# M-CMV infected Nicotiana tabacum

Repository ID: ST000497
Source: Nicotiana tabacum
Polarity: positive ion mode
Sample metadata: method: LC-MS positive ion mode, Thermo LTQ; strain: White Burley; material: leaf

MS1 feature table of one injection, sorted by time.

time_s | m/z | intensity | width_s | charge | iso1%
1 | 154.8 | 3.7e5 | 2 | - | -
1 | 136.9 | 2.7e5 | 2 | - | -
1 | 151.0 | 1.2e5 | 2 | - | -
1 | 182.9 | 9.8e4 | 2 | - | -
1 | 164.9 | 7.7e4 | 2 | - | -
31 | 146.2 | 3.5e5 | 3 | 1 | 19
31 | 156.2 | 6.8e4 | 4 | - | -
32 | 248.8 | 1.2e5 | 4 | - | -
32 | 184.1 | 1.1e5 | 2 | - | -
32 | 262.8 | 7.2e4 | 4 | - | -
32 | 250.0 | 6.8e4 | 4 | - | -
32 | 138.8 | 2.2e6 | 4 | 1 | 2
32 | 150.9 | 1.4e6 | 4 | - | -
32 | 136.8 | 8.1e5 | 4 | - | -
32 | 164.8 | 3.2e5 | 4 | - | -
32 | 156.7 | 1.5e5 | 4 | - | -
32 | 133.0 | 1.2e5 | 4 | - | -
32 | 250.8 | 1.2e5 | 4 | - | -
32 | 235.8 | 9.1e4 | 4 | - | -
32 | 107.0 | 8.8e4 | 4 | - | -
32 | 234.1 | 1.7e5 | 4 | - | -
32 | 134.9 | 1.1e5 | 4 | - | -
32 | 247.0 | 5.3e4 | 3 | - | -
33 | 122.9 | 3.5e6 | 4 | 1 | 15
33 | 218.9 | 6.2e5 | 4 | - | -
33 | 166.1 | 2.4e5 | 2 | - | -
33 | 220.9 | 2.2e5 | 4 | 1 | 23
33 | 194.7 | 2.1e5 | 4 | - | -
33 | 219.9 | 1.8e5 | 4 | - | -
33 | 236.8 | 8.4e4 | 4 | 1 | 22
33 | 246.9 | 5.6e4 | 3 | - | -
33 | 248.2 | 4.8e4 | 3 | - | -
33 | 166.7 | 2.0e6 | 4 | 1 | 4
33 | 105.0 | 4.7e5 | 4 | 1 | 16
33 | 120.9 | 4.6e5 | 4 | - | -
33 | 152.9 | 4.5e5 | 4 | - | -
33 | 234.8 | 4.2e5 | 4 | - | -
33 | 89.1 | 3.4e5 | 4 | - | -
33 | 152.0 | 3.0e5 | 4 | - | -
33 | 148.9 | 2.9e5 | 4 | - | -
33 | 180.9 | 2.8e5 | 4 | - | -
33 | 184.6 | 2.0e5 | 4 | - | -
33 | 119.0 | 1.8e5 | 4 | - | -
33 | 232.8 | 1.6e5 | 4 | - | -
33 | 178.9 | 9.5e4 | 4 | - | -
33 | 180.1 | 7.7e4 | 4 | - | -
33 | 194.0 | 5.5e4 | 4 | - | -
33 | 142.9 | 5.3e4 | 4 | - | -
33 | 216.9 | 5.2e4 | 4 | - | -
34 | 164.2 | 4.8e4 | 5 | - | -
35 | 292.2 | 5.7e4 | 3 | - | -
36 | 112.1 | 6.8e4 | 4 | - | -
36 | 544.1 | 9.5e4 | 2 | - | -
36 | 111.9 | 7.5e4 | 3 | - | -
36 | 880.5 | 5.2e4 | 2 | 1 | 43
36 | 191.0 | 4.8e4 | 3 | - | -
36 | 206.9 | 7.3e5 | 3 | 1 | 3
36 | 290.9 | 7.2e5 | 3 | - | -
36 | 168.8 | 5.6e5 | 3 | - | -
36 | 542.7 | 4.7e5 | 2 | - | -
36 | 374.7 | 3.6e5 | 2 | 1 | 8
36 | 458.8 | 3.1e5 | 3 | 1 | 10
36 | 460.8 | 1.3e5 | 3 | 1 | 10
36 | 376.8 | 1.3e5 | 3 | 1 | 7
36 | 628.6 | 1.1e5 | 2 | 1 | 20
36 | 526.8 | 7.6e4 | 2 | - | -
37 | 544.7 | 2.2e5 | 2 | 1 | 13
37 | 626.6 | 1.8e5 | 2 | 1 | 21
37 | 710.6 | 1.0e5 | 2 | 1 | 38
37 | 712.6 | 8.4e4 | 2 | 1 | 28
37 | 794.4 | 7.6e4 | 4 | 1 | 58
37 | 796.6 | 6.6e4 | 2 | 1 | 29
37 | 202.0 | 6.2e4 | 3 | - | -
37 | 84.9 | 6.1e4 | 4 | - | -
37 | 878.5 | 4.8e4 | 3 | - | -
37 | 442.8 | 4.7e4 | 2 | - | -
38 | 104.0 | 5.0e6 | 3 | 1 | 6
38 | 252.9 | 4.4e5 | 1 | 1 | 12
38 | 175.1 | 2.2e5 | 2 | 1 | 8
38 | 156.1 | 4.7e4 | 2 | - | -
38 | 304.3 | 6.6e5 | 2 | 1 | 14
38 | 171.0 | 2.1e5 | 2 | - | -
38 | 399.2 | 7.5e4 | 2 | - | -
38 | 133.1 | 6.0e6 | 2 | - | -
38 | 225.1 | 1.7e6 | 2 | 1 | 12
38 | 264.9 | 8.9e5 | 2 | 1 | 13
38 | 235.9 | 5.3e4 | 2 | 1 | 17
39 | 279.0 | 3.4e5 | 2 | - | -
39 | 147.1 | 1.5e7 | 2 | - | -
39 | 292.9 | 1.6e6 | 1 | 1 | 12
39 | 134.1 | 1.1e6 | 3 | 1 | 7
39 | 90.0 | 1.0e6 | 2 | 1 | 5
39 | 292.2 | 2.0e5 | 1 | - | -
39 | 184.1 | 1.7e5 | 3 | - | -
39 | 249.9 | 9.3e4 | 1 | 1 | 16
39 | 278.4 | 9.3e4 | 3 | - | -
40 | 120.0 | 1.2e6 | 2 | 1 | 6
40 | 130.1 | 9.1e4 | 3 | - | -
40 | 280.1 | 7.0e4 | 3 | - | -
40 | 148.0 | 5.3e6 | 2 | 1 | 7
40 | 320.2 | 8.6e4 | 1 | - | -
40 | 321.1 | 7.6e4 | 2 | 1 | 17
40 | 489.9 | 5.1e4 | 1 | 1 | 17
41 | 307.0 | 1.2e5 | 2 | 1 | 17
41 | 205.1 | 3.4e6 | 2 | 1 | 10
41 | 204.3 | 7.7e5 | 2 | - | -
41 | 334.7 | 1.8e5 | 3 | - | -
41 | 176.1 | 1.8e5 | 2 | - | -
41 | 360.2 | 1.0e5 | 2 | 1 | 20
41 | 169.1 | 4.6e5 | 2 | - | -
41 | 170.1 | 4.0e5 | 2 | 1 | 14
41 | 286.0 | 3.1e5 | 2 | 1 | 11
41 | 339.2 | 1.7e5 | 2 | 1 | 15
41 | 357.1 | 1.7e5 | 2 | 1 | 21
41 | 202.1 | 1.4e5 | 3 | - | -
41 | 261.0 | 1.3e5 | 2 | 1 | 14
41 | 177.1 | 1.1e5 | 3 | 1 | 12
41 | 188.0 | 1.0e5 | 2 | 1 | 14
41 | 338.4 | 8.4e4 | 2 | - | -
41 | 278.1 | 8.1e4 | 2 | - | -
41 | 356.3 | 7.8e4 | 2 | - | -
41 | 203.2 | 6.6e4 | 4 | - | -
41 | 187.2 | 6.3e4 | 3 | - | -
41 | 285.3 | 6.0e4 | 3 | - | -
41 | 220.1 | 4.6e4 | 3 | - | -
42 | 198.1 | 6.1e5 | 3 | 1 | 8
42 | 118.1 | 1.8e5 | 2 | - | -
42 | 163.1 | 1.6e5 | 23 | - | -
42 | 309.2 | 1.3e5 | 3 | - | -
42 | 145.0 | 7.2e4 | 3 | - | -
43 | 136.9 | 1.9e5 | 3 | - | -
43 | 310.2 | 5.4e4 | 2 | 1 | 17
44 | 154.1 | 9.9e4 | 3 | - | -
44 | 191.1 | 8.6e4 | 2 | 1 | 19
44 | 138.0 | 6.6e4 | 2 | - | -
44 | 150.1 | 5.1e4 | 2 | - | -
44 | 160.1 | 4.8e4 | 3 | - | -
44 | 374.3 | 2.2e5 | 3 | 1 | 16
44 | 86.0 | 1.1e5 | 1 | 1 | 12
44 | 373.3 | 6.7e4 | 2 | - | -
45 | 116.0 | 7.4e5 | 2 | 1 | 9
45 | 231.0 | 6.9e4 | 2 | 1 | 11
46 | 193.1 | 2.1e5 | 2 | 1 | 12
46 | 434.1 | 1.7e5 | 2 | 1 | 17
46 | 98.1 | 9.0e4 | 2 | - | -
46 | 226.1 | 3.8e5 | 3 | 1 | 12
46 | 272.0 | 1.7e5 | 2 | 1 | 11
46 | 118.0 | 7.9e4 | 2 | - | -
47 | 131.1 | 2.7e5 | 2 | 1 | 11
47 | 286.1 | 3.1e5 | 3 | 1 | 16
48 | 274.3 | 7.4e4 | 3 | 1 | 13
48 | 210.1 | 1.2e6 | 2 | 1 | 8
48 | 242.1 | 1.7e5 | 4 | - | -
48 | 174.2 | 5.1e4 | 2 | - | -
49 | 175.1 | 2.7e5 | 2 | 1 | 9
49 | 255.2 | 2.7e5 | 2 | 1 | 12
49 | 702.0 | 1.4e5 | 2 | 1 | 18
50 | 360.1 | 1.7e6 | 2 | 1 | 14
50 | 335.2 | 1.6e5 | 3 | 1 | 15
50 | 144.1 | 5.0e4 | 2 | - | -
50 | 150.1 | 1.1e5 | 2 | - | -
51 | 102.0 | 2.7e5 | 3 | 1 | 9
51 | 84.0 | 1.8e5 | 2 | 1 | 12
52 | 330.1 | 1.1e5 | 2 | 1 | 14
52 | 172.1 | 9.3e4 | 2 | - | -
53 | 161.1 | 7.5e4 | 2 | - | -
53 | 152.0 | 1.1e6 | 2 | 1 | 6
53 | 321.9 | 1.6e5 | 3 | 1 | 20
54 | 136.0 | 2.5e6 | 2 | 1 | 8
54 | 135.1 | 2.8e5 | 3 | - | -
55 | 330.1 | 8.4e4 | 2 | - | -
56 | 146.1 | 3.0e5 | 2 | - | -
57 | 118.0 | 1.2e6 | 2 | 1 | 7
57 | 244.1 | 1.3e5 | 2 | 1 | 14
58 | 130.1 | 1.1e5 | 2 | - | -
59 | 256.1 | 3.3e5 | 2 | 1 | 12
59 | 219.2 | 4.8e4 | 3 | - | -
62 | 132.1 | 1.2e5 | 2 | - | -
62 | 168.0 | 1.6e5 | 2 | - | -
64 | 149.1 | 6.7e5 | 2 | 1 | 12
65 | 170.1 | 3.6e6 | 2 | 1 | 8
65 | 338.9 | 2.4e5 | 2 | 1 | 15
65 | 240.3 | 9.2e4 | 2 | 1 | 24
67 | 153.0 | 1.6e7 | 2 | 1 | 7
67 | 304.9 | 3.5e5 | 2 | 1 | 14
67 | 304.1 | 7.5e4 | 4 | - | -
67 | 415.0 | 7.1e4 | 2 | 1 | 6
67 | 661.8 | 4.9e4 | 2 | 1 | 25
68 | 150.1 | 1.8e5 | 2 | - | -
69 | 240.3 | 1.1e5 | 1 | 1 | 19
69 | 179.1 | 1.1e5 | 2 | - | -
69 | 356.1 | 5.4e4 | 2 | 1 | 18
69 | 341.2 | 4.8e4 | 3 | 1 | 21
70 | 163.1 | 2.3e7 | 2 | 1 | 11
70 | 324.9 | 1.2e5 | 3 | - | -
72 | 93.0 | 3.6e5 | 4 | 1 | 6
74 | 441.1 | 5.1e4 | 5 | 1 | 21
75 | 144.1 | 5.8e4 | 2 | - | -
75 | 515.4 | 2.7e5 | 2 | 1 | 29
75 | 215.0 | 7.2e4 | 5 | - | -
